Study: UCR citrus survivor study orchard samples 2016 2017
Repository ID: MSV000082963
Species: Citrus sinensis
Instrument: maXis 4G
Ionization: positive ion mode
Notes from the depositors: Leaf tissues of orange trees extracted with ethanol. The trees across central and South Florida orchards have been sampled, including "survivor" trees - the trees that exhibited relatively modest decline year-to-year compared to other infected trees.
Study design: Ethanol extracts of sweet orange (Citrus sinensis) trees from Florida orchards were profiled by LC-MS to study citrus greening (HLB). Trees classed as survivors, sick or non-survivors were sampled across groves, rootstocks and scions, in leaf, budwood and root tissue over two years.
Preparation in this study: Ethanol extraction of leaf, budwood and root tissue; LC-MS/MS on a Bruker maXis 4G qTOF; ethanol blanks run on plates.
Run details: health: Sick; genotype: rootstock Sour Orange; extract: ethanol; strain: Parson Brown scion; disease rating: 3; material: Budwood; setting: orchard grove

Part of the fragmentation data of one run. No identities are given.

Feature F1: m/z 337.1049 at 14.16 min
- 80.9422=63
- 184.8880=49
- 189.0526=49
- 204.8939=77
- 208.8958=49
- 214.0973=94
- 231.1319=54
- 235.7409=69
- 270.9498=60
- 285.0274=46
- 296.3279=60
- 310.0611=69
- 333.8120=34
- 335.1301=43
- 335.2146=51
- 337.1037=1000

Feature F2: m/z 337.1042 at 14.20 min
- 86.0905=71
- 113.1376=94
- 190.9032=60
- 208.9163=75
- 241.1043=71
- 247.9414=98
- 269.9505=53
- 297.2702=86
- 298.0879=94
- 335.1642=60
- 337.1039=1000

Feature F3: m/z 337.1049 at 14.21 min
- 167.1521=97
- 190.9040=121
- 199.0000=118
- 267.1433=53
- 275.2033=59
- 278.1571=53
- 298.9895=59
- 321.6771=94
- 322.3017=62
- 335.1841=91
- 337.1014=1000

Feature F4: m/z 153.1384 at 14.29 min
- 84.0808=73
- 110.0703=83
- 112.0840=70
- 113.1036=57
- 121.0680=95
- 124.0892=156
- 153.1368=1000

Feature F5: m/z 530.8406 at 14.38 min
- 87.0440=85
- 90.9789=168
- 107.9689=168
- 117.9596=51
- 158.9642=513
- 184.8881=60
- 190.8997=60
- 193.1960=80
- 208.9112=60
- 209.9165=51
- 210.9613=71
- 211.9869=68
- 226.9498=1000
- 227.0202=66
- 228.9443=66
- 255.1460=97
- 294.9339=74
- 302.8677=54
- 319.7943=51
- 323.9798=54
- 325.0238=74
- 326.9493=83
- 332.8390=51
- 334.8076=60
- 362.9145=114
- 363.9291=83
- 376.8734=80
- 379.9131=57
- 393.1074=51
- 407.3415=63
- 414.7652=63
- 445.9861=51
- 465.8897=85
- 491.0087=60
- 510.8149=68
- 528.2840=91

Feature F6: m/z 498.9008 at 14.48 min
- 80.9507=31
- 90.9768=181
- 122.9818=42
- 158.9622=294
- 162.0251=42
- 184.8925=146
- 198.9722=41
- 200.9525=42
- 216.9269=31
- 226.9045=33
- 226.9516=1000
- 227.9474=33
- 229.0460=34
- 252.8710=49
- 258.1093=31
- 284.8178=46
- 285.8046=37
- 297.8217=33
- 305.0580=36
- 308.9697=52
- 316.8614=37
- 320.7990=36
- 320.8632=81
- 342.8078=36
- 362.8452=88
- 362.9206=138
- 371.1610=37
- 430.8734=34
- 430.9062=36
- 432.8106=36
- 433.9980=33
- 450.0536=42
- 470.7772=52
- 495.8208=47
- 496.2807=36
- 496.5132=54

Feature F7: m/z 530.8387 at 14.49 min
- 90.9773=272
- 135.0028=37
- 138.9059=58
- 158.0226=47
- 158.9651=576
- 170.0243=51
- 190.8980=41
- 193.9286=39
- 200.9584=53
- 226.9105=60
- 226.9500=1000
- 243.9348=45
- 252.8841=72
- 259.0039=66
- 269.1243=37
- 294.9445=37
- 300.8893=41
- 303.0949=43
- 308.8856=47
- 326.9420=47
- 346.9287=43
- 352.9204=86
- 362.9287=111
- 365.0000=41
- 366.2024=45
- 369.7737=58
- 370.7969=64
- 397.0290=62
- 406.9396=43
- 424.7184=51
- 425.7629=45
- 430.7892=41
- 485.2355=43
- 486.9317=47
- 528.6239=78
- 529.0172=39

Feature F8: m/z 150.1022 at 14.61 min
- 80.9477=92
- 86.0553=113
- 95.0618=86
- 105.0336=83
- 108.0781=67
- 109.0796=92
- 110.0635=83
- 123.0942=80
- 132.0612=52
- 133.0748=153
- 134.0723=147
- 135.0531=55
- 150.1050=1000

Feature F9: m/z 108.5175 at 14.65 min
- 74.9387=200
- 88.0058=341
- 95.9355=212
- 97.0150=776
- 98.0151=1000
- 100.0133=259
- 106.0182=835

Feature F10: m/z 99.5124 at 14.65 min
- 78.9973=41
- 80.0004=52
- 88.0051=503
- 88.9970=48
- 93.9522=45
- 96.0834=30
- 96.9962=138
- 97.0107=1000
- 98.0063=192

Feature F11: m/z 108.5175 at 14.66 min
- 85.0080=49
- 85.9981=54
- 87.0052=194
- 88.0047=146
- 96.0093=222
- 97.0118=232
- 97.1213=54
- 98.0133=1000
- 99.9475=56
- 100.0134=138
- 105.0159=46
- 106.0117=77

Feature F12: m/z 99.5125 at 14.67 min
- 78.9987=71
- 87.0041=21
- 88.0041=363
- 93.0026=23
- 96.0102=59
- 97.0094=1000
- 98.0080=201

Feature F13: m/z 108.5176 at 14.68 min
- 74.9351=38
- 77.0176=65
- 86.0236=55
- 87.0040=772
- 88.0075=57
- 88.0219=46
- 89.0022=122
- 94.0155=51
- 95.0111=59
- 95.0307=59
- 96.0099=722
- 96.9423=34
- 97.0096=289
- 98.0123=1000
- 98.9478=55
- 104.0251=74
- 106.0131=129

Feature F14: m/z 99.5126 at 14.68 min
- 76.9350=41
- 78.9935=34
- 83.9980=30
- 87.0057=95
- 88.0053=452
- 88.0238=179
- 89.0027=36
- 92.9474=49
- 96.0101=50
- 96.9670=30
- 97.0095=1000
- 97.0302=23
- 98.0095=188

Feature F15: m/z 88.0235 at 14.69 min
- 77.9969=711
- 85.0056=778
- 86.0063=1000

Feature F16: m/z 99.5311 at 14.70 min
- 78.0005=54
- 81.9849=49
- 87.0031=311
- 88.0038=270
- 88.0246=181
- 88.0445=44
- 89.0033=91
- 90.9460=37
- 92.9492=37
- 96.0095=397
- 97.0091=1000
- 98.0069=297
- 98.0304=44

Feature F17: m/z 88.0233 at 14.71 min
- 74.9272=324
- 77.9994=1000
- 79.0180=500
- 85.9802=588
- 86.0066=485
- 86.0953=529

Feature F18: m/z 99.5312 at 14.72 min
- 76.0172=44
- 78.0013=47
- 87.0042=835
- 88.0037=298
- 88.0247=255
- 89.0012=132
- 90.0077=52
- 90.9486=84
- 96.0089=1000
- 97.0088=966
- 97.0287=313
- 98.0083=118

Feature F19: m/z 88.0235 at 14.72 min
- 77.9986=369
- 85.9854=287
- 86.0055=1000

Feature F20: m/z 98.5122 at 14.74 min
- 74.9364=24
- 77.0221=23
- 77.9475=26
- 77.9995=64
- 82.9956=37
- 87.0045=1000
- 87.1195=32
- 88.0050=32
- 88.0223=75
- 90.9488=20
- 95.0102=65
- 96.0094=1000
- 97.0107=146

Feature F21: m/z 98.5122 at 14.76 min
- 84.0005=28
- 86.0049=33
- 87.0045=924
- 88.0054=26
- 88.9550=21
- 90.9487=34
- 95.0115=49
- 96.0093=1000
- 97.0099=113

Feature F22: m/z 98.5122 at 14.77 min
- 77.9997=43
- 82.9968=25
- 86.0089=42
- 87.0044=861
- 88.0079=21
- 90.9481=66
- 95.0123=53
- 96.0101=1000
- 97.0100=38

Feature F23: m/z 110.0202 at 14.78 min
- 77.9996=98
- 86.0067=62
- 87.0044=1000
- 88.0063=29
- 95.0116=23
- 96.0095=748
- 97.0106=38
- 98.0146=100
- 99.0129=252
- 99.9467=32
- 105.0148=111
- 108.0180=37
- 110.0200=151

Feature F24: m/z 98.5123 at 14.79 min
- 77.9996=87
- 86.0060=23
- 87.0042=799
- 90.9471=54
- 95.0114=23
- 96.0095=1000
- 97.0107=59

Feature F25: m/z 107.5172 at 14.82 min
- 86.0056=874
- 87.0045=187
- 88.9535=84
- 95.0127=1000
- 96.0118=42
- 97.0089=87
- 98.0140=190

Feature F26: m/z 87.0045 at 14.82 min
- 77.0023=326
- 87.0063=1000

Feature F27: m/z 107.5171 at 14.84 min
- 85.0079=118
- 86.0079=1000
- 87.0056=180
- 88.9528=272
- 95.0121=522
- 95.0292=110
- 96.0070=132
- 97.0067=123
- 97.9541=123
- 98.0070=167

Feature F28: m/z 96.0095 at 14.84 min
- 83.0403=833
- 85.0058=537
- 86.0048=1000
- 90.0419=537

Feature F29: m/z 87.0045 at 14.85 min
- 86.0049=1000
- 86.0610=211
- 87.0064=634

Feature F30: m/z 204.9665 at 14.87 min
- 106.9788=106
- 109.8618=80
- 114.9745=152
- 125.9878=110
- 128.0649=80
- 128.9481=141
- 131.9700=270
- 133.0981=95
- 136.9765=99
- 139.0531=122
- 146.9614=262
- 154.9660=152
- 158.0048=110
- 160.0193=217
- 162.9762=148
- 163.9458=228
- 168.9224=110
- 169.0280=118
- 169.9437=87
- 172.0303=198
- 175.9171=95
- 176.9576=125
- 181.0105=179
- 181.9450=240
- 183.0309=110
- 186.8905=118
- 186.9340=110
- 187.9564=84
- 192.0373=1000
- 194.9815=91
- 199.0241=91

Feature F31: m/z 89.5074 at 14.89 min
- 77.9997=52
- 86.0070=22
- 87.0046=1000

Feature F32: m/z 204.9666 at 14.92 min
- 84.9573=94
- 95.0456=57
- 105.0327=203
- 108.9580=118
- 113.9599=72
- 114.9725=151
- 116.9716=70
- 125.9620=61
- 125.9849=75
- 130.0112=67
- 131.9749=72
- 135.9502=75
- 139.9885=70
- 146.9627=136
- 157.9991=69
- 160.0179=185
- 163.9414=211
- 171.9548=61
- 172.0267=499
- 174.0427=96
- 176.0169=85
- 181.9457=238
- 183.0336=147
- 184.9689=128
- 185.0594=126
- 186.9561=346
- 188.9669=65
- 189.1048=62
- 190.0676=62
- 192.0373=1000
- 194.9772=88
- 204.9656=383

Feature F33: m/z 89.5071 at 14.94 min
- 86.0068=49
- 87.0043=1000
- 88.0062=26

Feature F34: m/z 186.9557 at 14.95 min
- 84.9609=92
- 90.9030=114
- 90.9502=77
- 102.9586=77
- 103.9388=70
- 105.9325=66
- 107.9482=150
- 112.9705=88
- 113.9637=139
- 114.9712=242
- 116.9705=92
- 117.9299=84
- 117.9779=183
- 118.9394=95
- 119.9629=135
- 125.9598=103
- 127.9751=81
- 128.9496=304
- 131.9722=139
- 132.9556=70
- 135.9615=128
- 136.9527=333
- 139.9722=154
- 141.9563=114
- 144.9645=99
- 145.9180=92
- 145.9376=95
- 153.9546=443
- 155.9729=106
- 159.9673=121
- 163.9391=564
- 163.9686=66
- 176.9494=81
- 177.9765=81
- 181.9523=1000
- 186.9530=92

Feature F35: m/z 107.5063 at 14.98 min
- 77.9985=29
- 86.0060=168
- 87.0049=1000
- 87.0335=25
- 89.9365=20
- 90.9491=138
- 95.0083=26
- 96.0099=703
- 97.0114=33
- 99.8590=20
- 99.9470=193
- 100.9488=35
- 105.0150=148

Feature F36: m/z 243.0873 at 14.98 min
- 84.9602=318
- 90.9447=216
- 114.9474=284
- 131.0494=1000
- 132.0490=250
- 133.9738=159
- 143.0510=284
- 145.0600=204
- 146.0334=296
- 148.0488=227
- 154.0730=204
- 155.9595=227
- 159.0400=182
- 173.0606=296
- 177.0604=227
- 177.9617=216
- 183.9150=239
- 185.8832=455
- 187.0721=216
- 189.0525=807
- 198.0536=170
- 199.9196=432
- 200.0743=227
- 200.9961=352
- 201.0586=250
- 210.0040=273
- 213.0587=296
- 214.0543=364
- 226.8920=613
- 228.0867=375
- 235.0408=443
- 236.8716=318

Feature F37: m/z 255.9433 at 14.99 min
- 90.9464=168
- 93.0709=102
- 103.0529=117
- 116.0639=102
- 131.0488=199
- 152.9195=87
- 157.0563=143
- 159.0450=107
- 159.0607=122
- 169.9319=128
- 174.0287=204
- 174.0666=153
- 183.9097=148
- 185.9219=179
- 186.8999=148
- 186.9274=133
- 188.8605=87
- 191.0398=168
- 195.9117=112
- 195.9514=112
- 201.0505=347
- 201.9080=102
- 203.0300=117
- 203.9403=275
- 204.9388=179
- 205.9244=92
- 213.9205=1000
- 225.8889=133
- 229.0444=255
- 231.9359=816
- 232.9422=337
- 233.8378=102
- 234.9513=245
- 235.9508=158
- 236.9343=97
- 240.0033=138

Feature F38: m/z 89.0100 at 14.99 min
- 87.0036=1000
